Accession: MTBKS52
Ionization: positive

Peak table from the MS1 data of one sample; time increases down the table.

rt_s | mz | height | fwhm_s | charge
861 | 480.457 | 1.1e1 | 9 | -
861 | 100.955 | 7.1e0 | 4 | -
862 | 142.992 | 2.2e1 | 9 | -
862 | 100.011 | 2.1e1 | 13 | -
862 | 243.885 | 5.0e1 | 6 | -
862 | 117.958 | 1.8e1 | 3 | -
863 | 101.073 | 2.6e1 | 2 | -
863 | 113.966 | 1.2e1 | 7 | -
863 | 478.415 | 1.0e1 | 4 | -
863 | 639.148 | 7.1e0 | 4 | -
863 | 660.640 | 6.1e0 | 5 | -
863 | 182.191 | 1.5e1 | 4 | -
863 | 256.911 | 1.4e1 | 5 | -
863 | 101.009 | 1.1e1 | 8 | -
863 | 538.530 | 1.0e1 | 4 | -
863 | 751.515 | 8.1e0 | 3 | -
864 | 186.977 | 3.6e1 | 10 | -
864 | 760.604 | 6.1e0 | 5 | -
864 | 554.471 | 7.3e0 | 6 | -
865 | 178.994 | 9.1e0 | 7 | -
865 | 622.624 | 8.1e0 | 5 | -
865 | 393.808 | 8.1e0 | 4 | -
865 | 138.968 | 1.5e1 | 5 | -
865 | 101.506 | 1.4e1 | 16 | -
865 | 117.965 | 8.1e0 | 2 | -
866 | 140.994 | 5.0e1 | 18 | -
866 | 113.014 | 3.8e1 | 8 | -
866 | 520.486 | 9.1e0 | 8 | -
866 | 540.413 | 8.1e0 | 5 | -
866 | 394.353 | 6.5e0 | 7 | -
866 | 443.339 | 1.5e1 | 8 | -
867 | 112.517 | 3.9e1 | 78 | -
867 | 156.988 | 1.2e1 | 6 | -
867 | 286.901 | 1.1e1 | 4 | -
867 | 604.564 | 8.1e0 | 6 | -
867 | 560.524 | 8.1e0 | 7 | -
867 | 245.882 | 2.7e1 | 4 | -
867 | 284.910 | 2.5e1 | 4 | -
867 | 380.336 | 1.4e1 | 3 | -
868 | 534.505 | 1.1e1 | 4 | -
